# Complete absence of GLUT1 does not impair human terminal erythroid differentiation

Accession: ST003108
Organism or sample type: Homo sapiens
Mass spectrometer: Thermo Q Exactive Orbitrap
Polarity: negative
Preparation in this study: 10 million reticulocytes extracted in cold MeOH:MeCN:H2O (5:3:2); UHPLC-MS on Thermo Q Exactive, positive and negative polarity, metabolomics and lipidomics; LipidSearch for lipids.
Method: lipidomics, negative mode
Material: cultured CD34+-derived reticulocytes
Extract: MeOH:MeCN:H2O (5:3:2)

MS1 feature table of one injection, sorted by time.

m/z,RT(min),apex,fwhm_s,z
685.3964,2.35,5.3e4,4,1
242.0052,2.35,1.5e4,9,-
157.0346,2.35,1.3e4,4,-
523.3428,2.35,3.6e4,2,-
696.3737,2.35,3.5e4,3,-
199.9012,2.35,1.3e4,3,-
444.4059,2.37,1.4e5,3,1
381.2608,2.37,3.0e4,13,-
411.3115,2.37,1.8e4,4,-
451.3550,2.37,1.6e4,2,-
557.3206,2.37,1.8e5,3,1
636.3500,2.37,1.6e5,2,-
540.3300,2.37,1.1e5,2,-
684.4099,2.37,1.0e5,2,-
353.2157,2.37,1.0e5,3,-
640.2652,2.37,9.3e4,2,-
559.2584,2.37,6.8e4,2,-
520.3857,2.37,6.1e4,3,-
622.3724,2.37,5.5e4,2,-
424.3434,2.37,5.1e4,2,-
530.3021,2.37,4.7e4,3,-
440.3741,2.37,4.6e4,2,-
710.3893,2.37,4.5e4,3,-
678.3633,2.37,3.8e4,3,-
638.3688,2.37,3.4e4,3,-
214.1443,2.37,1.7e4,42,-
164.0707,2.37,1.5e4,5,-
202.1079,2.37,1.4e4,7,-
167.0897,2.37,1.3e4,4,-
669.4015,2.38,1.4e5,3,-
847.3944,2.38,1.3e5,3,1
301.1661,2.38,9.7e4,3,-
771.4441,2.38,8.9e4,3,1
652.3831,2.38,7.3e4,4,1
723.3888,2.38,5.4e4,3,-
732.3966,2.38,4.8e4,2,-
369.3010,2.38,4.6e4,3,-
736.4415,2.38,4.4e4,3,-
626.3309,2.38,2.3e4,3,-
706.3938,2.38,2.2e4,5,-
215.1647,2.38,1.6e4,50,-
198.0765,2.38,1.5e4,39,-
157.0608,2.38,1.5e4,11,-
209.1541,2.38,1.4e4,6,-
636.3883,2.39,1.5e5,3,-
608.3208,2.39,1.4e5,3,1
490.3750,2.39,1.2e5,3,-
729.3839,2.39,9.1e4,2,1
803.4376,2.39,5.2e4,3,-
196.0972,2.39,1.3e4,8,-
568.3258,2.40,6.7e4,3,-
502.2943,2.40,6.6e4,5,1
479.2836,2.40,5.2e4,2,-
479.3368,2.40,4.5e4,3,-
536.2994,2.40,4.1e4,2,-
738.4201,2.40,2.9e4,2,-
585.3642,2.40,2.9e4,7,-
154.0975,2.40,1.8e4,8,-
177.1024,2.40,1.5e4,4,-
397.2234,2.41,9.7e4,3,1
200.8582,2.41,6.9e4,52,-
596.2386,2.41,6.3e4,3,1
515.2322,2.41,6.0e4,3,-
555.2864,2.41,4.1e4,2,-
379.2131,2.41,3.3e4,4,-
666.3990,2.41,2.2e4,5,-
204.1137,2.41,1.6e4,8,-
243.1237,2.41,1.4e4,6,-
147.0552,2.41,1.4e4,10,-
550.3152,2.42,1.9e5,3,1
682.3940,2.42,1.6e5,3,-
347.2591,2.42,1.4e5,4,1
594.3419,2.42,6.2e4,3,-
258.9006,2.42,2.9e4,28,-
680.3782,2.42,2.6e4,6,-
257.1395,2.42,1.7e4,23,-
1028.1578,2.42,1.6e4,20,-
146.0236,2.42,1.6e4,10,-
185.9104,2.42,1.5e4,32,-
1158.1696,2.42,1.4e4,8,-
139.0752,2.42,1.3e4,3,-
277.2172,2.43,1.7e5,3,1
309.2049,2.43,1.2e5,3,-
403.1797,2.43,1.2e5,3,-
385.1693,2.43,8.1e4,3,-
307.2644,2.43,6.1e4,2,-
726.4567,2.43,6.0e4,2,-
404.2839,2.43,5.1e4,2,-
433.3323,2.43,2.7e4,4,-
202.0288,2.43,1.8e4,12,-
171.1017,2.44,1.6e5,73,-
610.3727,2.44,1.3e5,2,-
630.3778,2.44,9.3e4,3,1
608.3573,2.44,6.4e4,4,-
706.4179,2.44,5.2e4,2,-
443.3017,2.44,4.4e4,8,-
633.3208,2.44,4.4e4,2,-
325.2750,2.44,3.4e4,14,-
481.3324,2.45,1.2e5,2,-
419.2805,2.45,6.2e4,3,-
653.4063,2.45,5.2e4,2,-
648.3517,2.45,4.2e4,4,-
680.4144,2.45,2.9e4,4,-
199.1154,2.45,2.4e4,2,-
139.0058,2.45,1.5e4,6,-
524.3512,2.46,1.6e5,2,-
714.4704,2.46,1.0e5,2,1
662.3667,2.46,6.5e4,5,1
240.0583,2.46,4.2e4,4,-
694.3942,2.46,3.5e4,3,-
464.3140,2.46,3.3e4,3,-
752.4115,2.46,2.4e4,2,-
265.2172,2.46,2.2e4,4,-
725.3876,2.46,2.1e4,2,-
811.5326,2.46,1.7e4,2,-
166.0395,2.46,1.6e4,8,-
497.3275,2.46,1.5e4,3,-
495.1829,2.46,1.2e5,2,1
664.4197,2.46,1.1e5,2,1
651.4744,2.46,7.2e4,2,1
576.3309,2.46,5.2e4,3,-
506.2885,2.46,5.0e4,2,-
811.4575,2.46,3.8e4,2,-
501.2172,2.46,3.1e4,2,-
465.3374,2.46,2.6e4,3,-
224.0315,2.46,2.5e4,3,-
409.2628,2.46,2.4e4,2,-
1121.6454,2.46,1.9e4,2,-
686.4002,2.46,1.7e4,4,-
159.9381,2.46,1.4e4,12,-
154.0499,2.46,1.3e4,4,-
519.2273,2.47,1.3e5,2,1
543.2385,2.47,1.2e5,3,1
619.1892,2.47,8.5e4,3,1
707.3936,2.47,4.2e4,2,-
624.3887,2.47,3.9e4,2,-
493.3534,2.47,2.3e4,2,-
550.3513,2.47,1.8e4,3,-
447.0641,2.48,1.5e5,3,1
578.3467,2.48,1.0e5,3,1
831.4001,2.48,9.8e4,2,1
556.3042,2.48,8.8e4,2,-
437.2676,2.48,7.9e4,3,-
755.4493,2.48,7.8e4,2,1
347.1537,2.48,4.6e4,2,-
634.3730,2.48,2.5e4,6,-
622.3728,2.48,1.7e4,5,-
168.8353,2.48,1.5e4,9,-
509.3274,2.49,1.5e5,2,1
494.3251,2.49,9.2e4,4,1
225.0071,2.49,7.6e4,3,-
521.3275,2.49,6.2e4,3,-
566.3471,2.49,5.4e4,3,-
694.4305,2.49,4.6e4,3,-
664.3837,2.49,3.8e4,3,-
718.3949,2.49,2.7e4,4,-
571.3358,2.49,2.4e4,3,-
613.3942,2.49,1.9e4,5,-
673.3957,2.49,1.9e4,3,-
194.0815,2.49,1.5e4,3,-
457.3174,2.50,1.4e5,3,1
327.2541,2.50,8.7e4,3,1
383.3169,2.50,3.9e4,3,-
371.2804,2.50,2.3e4,2,-
650.4039,2.50,1.9e4,2,-
443.3496,2.50,1.7e4,2,-
255.2220,2.50,1.6e4,4,-
467.3739,2.50,1.4e4,3,-
157.0608,2.50,1.4e4,6,-
678.4354,2.50,1.3e5,3,1
489.2779,2.50,1.3e5,2,1
327.2331,2.50,1.3e5,2,1
397.2236,2.50,1.2e5,2,1
419.2568,2.50,7.5e4,2,-
627.3544,2.50,3.6e4,2,-
211.9461,2.50,2.8e4,44,-
675.4116,2.50,2.7e4,2,-
766.4870,2.50,2.0e4,2,-
192.1138,2.50,1.6e4,4,-
167.0897,2.50,1.3e4,4,-
436.2834,2.51,1.9e5,2,1
638.4044,2.51,1.2e5,2,1
190.8585,2.51,1.0e5,29,-
306.1348,2.51,8.0e4,3,-
438.2996,2.51,6.0e4,2,-
418.2925,2.51,3.9e4,2,-
481.2997,2.51,3.7e4,4,-
534.3202,2.51,3.7e4,2,-
197.8515,2.51,2.1e4,48,-
400.3180,2.51,2.0e4,2,-
415.3183,2.51,2.0e4,2,-
355.2968,2.51,1.9e4,2,-
209.1542,2.51,1.5e4,3,-
566.3831,2.52,1.4e5,2,1
501.3660,2.52,3.6e4,2,-
243.8944,2.52,2.9e4,5,-
564.3672,2.52,2.9e4,7,-
403.1799,2.52,1.9e4,2,-
327.1817,2.52,7.1e4,3,-
335.2208,2.52,3.1e4,3,-
